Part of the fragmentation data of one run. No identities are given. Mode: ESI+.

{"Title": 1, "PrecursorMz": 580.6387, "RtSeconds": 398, "mz": [580.6380, 296.3196, 324.3537, 268.2881, 562.6255, 352.3883, 297.3216, 325.3554, 563.6294, 300.3155, 578.6571, 353.3890, 269.2935, 310.3334], "rel": [100, 17, 16, 7, 7, 5, 4, 4, 3, 3, 2, 2, 2, 2]}

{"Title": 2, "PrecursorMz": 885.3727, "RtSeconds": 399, "mz": [885.3724, 119.0594, 767.2908, 575.2641, 807.3257, 689.2441, 768.2942, 649.2121, 808.3273, 690.2455, 576.2701, 515.2418, 650.2126, 91.0245], "rel": [100, 54, 48, 36, 36, 33, 25, 25, 24, 14, 11, 11, 9, 9]}

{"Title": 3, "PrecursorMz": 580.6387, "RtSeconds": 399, "mz": [580.6376, 324.3531, 296.3204, 352.3861, 562.6266, 268.2880, 325.3561, 297.3235, 563.6354, 578.6605, 300.3150, 272.2821, 328.3471, 353.3901], "rel": [100, 19, 17, 7, 7, 7, 5, 4, 3, 3, 2, 2, 1, 1]}

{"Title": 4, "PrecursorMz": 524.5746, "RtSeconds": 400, "mz": [524.5747, 522.5941, 268.2874, 296.3203, 521.4135, 522.4183, 506.5644, 521.3618, 269.2902, 297.3247, 522.3663, 272.2832, 300.3152, 507.5692], "rel": [100, 63, 35, 33, 29, 16, 10, 9, 9, 7, 5, 4, 4, 4]}

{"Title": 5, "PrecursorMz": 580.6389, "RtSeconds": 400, "mz": [580.6383, 324.3530, 296.3203, 268.2870, 562.6268, 352.3842, 325.3556, 297.3237, 563.6309, 578.6583, 353.3903, 269.2894, 300.3166, 310.3375], "rel": [100, 17, 17, 8, 8, 6, 5, 5, 4, 3, 2, 2, 2, 1]}

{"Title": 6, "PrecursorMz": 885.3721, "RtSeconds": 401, "mz": [575.2641, 885.3711, 119.0596, 767.2903, 515.2452, 576.2695, 649.2170, 807.3255, 689.2438, 808.3329, 768.2923, 547.2652, 571.1613, 690.2441], "rel": [100, 59, 54, 33, 31, 31, 24, 23, 21, 21, 17, 8, 8, 8]}

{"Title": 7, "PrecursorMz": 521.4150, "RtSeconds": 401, "mz": [521.4143, 268.2862, 296.3194, 506.5633, 519.3636, 300.3139, 272.2806, 297.3234, 270.3008, 269.2931, 507.5672, 461.3348, 519.4243, 147.0928], "rel": [100, 69, 61, 17, 13, 7, 7, 6, 6, 6, 5, 4, 4, 3]}

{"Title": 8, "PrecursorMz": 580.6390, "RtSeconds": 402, "mz": [580.6382, 324.3529, 296.3199, 268.2880, 352.3850, 562.6280, 325.3560, 297.3242, 563.6331, 300.3140, 328.3451, 578.6559, 353.3871, 272.2833], "rel": [100, 16, 15, 7, 6, 5, 5, 4, 3, 2, 2, 2, 1, 1]}

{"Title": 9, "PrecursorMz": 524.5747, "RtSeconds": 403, "mz": [524.5740, 522.5948, 296.3197, 268.2869, 521.4158, 522.4201, 297.3235, 506.5653, 269.2910, 300.3142, 507.5696, 299.1493, 272.2827, 270.2978], "rel": [100, 64, 29, 28, 18, 9, 7, 7, 6, 4, 4, 3, 3, 2]}

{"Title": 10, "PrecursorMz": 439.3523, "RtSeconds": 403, "mz": [439.3512, 287.2246, 437.1865, 95.0564, 207.1583, 149.0715, 203.1606, 137.1082, 191.1616, 149.1094, 121.0753, 147.0937, 145.0786, 215.1608], "rel": [100, 15, 15, 12, 11, 9, 8, 8, 8, 8, 8, 8, 7, 7]}

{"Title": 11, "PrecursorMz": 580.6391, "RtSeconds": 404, "mz": [580.6385, 296.3203, 324.3528, 268.2870, 562.6301, 352.3876, 325.3568, 297.3235, 563.6326, 578.6639, 300.3138, 353.3862, 328.3485, 149.1108], "rel": [100, 17, 15, 7, 6, 6, 5, 4, 4, 3, 3, 2, 2, 1]}

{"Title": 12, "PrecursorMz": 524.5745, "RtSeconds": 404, "mz": [524.5744, 522.5948, 268.2874, 296.3206, 506.5636, 297.3224, 269.2902, 507.5665, 521.4184, 300.3168, 272.2807, 270.3022, 282.3046, 490.4958], "rel": [100, 66, 37, 33, 9, 7, 7, 5, 4, 4, 3, 3, 2, 2]}

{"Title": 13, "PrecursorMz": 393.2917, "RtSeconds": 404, "mz": [149.0005, 393.2937, 150.0047, 145.0807, 391.2944, 157.0793, 267.1617, 143.0637, 121.0039, 281.1571, 211.1299, 135.0929], "rel": [100, 40, 7, 5, 5, 4, 4, 4, 3, 3, 3, 3]}

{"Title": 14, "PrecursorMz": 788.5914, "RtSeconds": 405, "mz": [184.0533, 300.2798, 138.0679, 290.2362, 275.2251, 308.2486, 273.2078, 574.5160, 608.5244, 274.2404, 257.2121, 126.0667, 590.5093, 291.2249], "rel": [100, 72, 67, 43, 36, 31, 28, 27, 26, 24, 22, 21, 19, 19]}

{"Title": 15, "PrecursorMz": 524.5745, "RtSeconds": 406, "mz": [524.5744, 522.5948, 268.2868, 296.3194, 506.5645, 297.3234, 269.2897, 272.2817, 300.3137, 490.4944, 507.5697], "rel": [100, 62, 31, 29, 10, 8, 6, 5, 4, 4, 4]}

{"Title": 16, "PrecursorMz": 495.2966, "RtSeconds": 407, "mz": [495.2966, 396.3797, 493.3163, 493.3598, 97.0724, 149.1093, 105.0417, 493.2172, 109.0725, 125.0706, 123.0895, 133.0757, 95.0571, 102.0646], "rel": [100, 1, 1, 1, 1, 1, 1, 1, 1, 1, 1, 1, 1, 1]}

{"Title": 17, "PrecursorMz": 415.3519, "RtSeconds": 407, "mz": [415.3513, 397.3387, 95.0565, 159.0966, 175.0909, 379.3271, 109.0737, 81.0390, 398.3406, 135.0923, 145.0784, 157.0791, 147.0942, 121.0767], "rel": [100, 25, 19, 18, 17, 17, 15, 14, 12, 12, 11, 11, 10, 9]}

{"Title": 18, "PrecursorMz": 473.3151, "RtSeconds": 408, "mz": [361.1851, 305.1187, 249.0531, 362.1877, 417.2496, 306.1245, 106.0212, 418.2505, 471.3437, 250.0547, 363.1923], "rel": [100, 60, 25, 25, 15, 13, 7, 5, 4, 4, 4]}

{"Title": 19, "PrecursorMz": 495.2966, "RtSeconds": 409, "mz": [495.2969, 455.3475, 493.2218, 493.3653, 135.0908, 121.0758, 97.0727, 492.3565, 111.0896, 124.0946, 149.1119, 95.0547, 107.0588, 109.0754], "rel": [100, 2, 1, 1, 1, 1, 1, 1, 1, 1, 1, 1, 1, 1]}

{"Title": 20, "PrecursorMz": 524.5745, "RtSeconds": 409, "mz": [524.5748, 522.5952, 268.2868, 296.3202, 506.5641, 297.3237, 269.2901, 300.3138, 507.5670, 272.2839, 270.2992], "rel": [100, 61, 38, 36, 10, 9, 8, 4, 3, 2, 2]}

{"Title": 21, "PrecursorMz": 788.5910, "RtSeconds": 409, "mz": [184.0536, 275.2257, 274.2403, 257.2133, 574.5186, 556.5086, 300.2789, 292.2522, 276.2278, 245.2097, 557.5067, 736.5708, 290.2349, 575.5193], "rel": [100, 89, 86, 64, 57, 56, 48, 38, 27, 27, 25, 25, 25, 24]}

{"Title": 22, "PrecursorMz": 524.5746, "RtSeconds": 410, "mz": [524.5740, 522.5947, 296.3199, 268.2870, 297.3251, 506.5617, 269.2918, 300.3147, 272.2824, 507.5699, 270.2999, 282.3033], "rel": [100, 69, 35, 34, 9, 8, 7, 4, 4, 3, 2, 2]}

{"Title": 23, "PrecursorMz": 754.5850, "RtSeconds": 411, "mz": [274.2406, 275.2243, 257.2128, 574.5186, 556.5062, 245.2125, 292.2515, 276.2269, 145.0780, 575.5238, 258.2169, 557.5097, 300.2788, 131.0614], "rel": [100, 78, 67, 46, 44, 42, 40, 22, 22, 21, 16, 16, 15, 14]}

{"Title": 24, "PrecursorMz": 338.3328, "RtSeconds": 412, "mz": [284.2823, 97.0718, 83.0545, 338.3324, 95.0567, 121.0752, 135.0922, 97.0360, 100.0472, 93.0407, 107.0586, 111.0531, 114.0646, 109.0738], "rel": [100, 50, 42, 40, 36, 36, 36, 29, 28, 26, 26, 25, 24, 24]}

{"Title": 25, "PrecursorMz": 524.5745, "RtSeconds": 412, "mz": [524.5741, 522.5956, 268.2870, 296.3201, 506.5634, 297.3233, 269.2896, 300.3161, 272.2827, 507.5654, 270.3009], "rel": [100, 60, 35, 31, 9, 8, 6, 4, 3, 3, 2]}

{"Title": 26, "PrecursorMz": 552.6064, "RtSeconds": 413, "mz": [552.6061, 296.3201, 297.3234, 534.5957, 550.6260, 300.3151, 535.5981, 282.3046, 301.3185], "rel": [100, 58, 14, 8, 6, 6, 4, 3, 2]}

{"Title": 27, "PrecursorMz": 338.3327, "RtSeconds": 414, "mz": [284.2825, 121.0747, 338.3308, 256.2492, 83.0542, 109.0733, 97.0725, 135.0942, 88.0451, 285.2863, 95.0560, 107.0580, 128.0824, 114.0652], "rel": [100, 28, 22, 19, 18, 16, 15, 14, 13, 13, 11, 11, 10, 10]}

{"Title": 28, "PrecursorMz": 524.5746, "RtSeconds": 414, "mz": [524.5744, 522.5958, 268.2865, 296.3199, 297.3228, 505.3638, 506.5625, 269.2894, 507.5706, 272.2813, 300.3160, 506.3718], "rel": [100, 62, 34, 30, 10, 9, 9, 7, 4, 3, 3, 2]}

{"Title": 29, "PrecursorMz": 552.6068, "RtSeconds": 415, "mz": [552.6066, 296.3203, 297.3232, 534.5953, 300.3156, 550.6279, 535.5984], "rel": [100, 61, 14, 8, 6, 6, 4]}

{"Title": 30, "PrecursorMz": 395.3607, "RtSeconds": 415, "mz": [159.0954, 145.0780, 395.3590, 147.0935, 133.0772, 95.0564, 157.0791, 173.1128, 131.0610, 149.1095, 91.0243, 107.0573, 161.1101, 81.0387], "rel": [100, 93, 67, 52, 49, 37, 36, 32, 31, 29, 28, 27, 24, 23]}

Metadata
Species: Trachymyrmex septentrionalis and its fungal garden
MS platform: impact HD
Extract: dichloromethane:methanol 2:1
Latitude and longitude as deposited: 34.59 N, 78.45 W
Material: fungus garden
Data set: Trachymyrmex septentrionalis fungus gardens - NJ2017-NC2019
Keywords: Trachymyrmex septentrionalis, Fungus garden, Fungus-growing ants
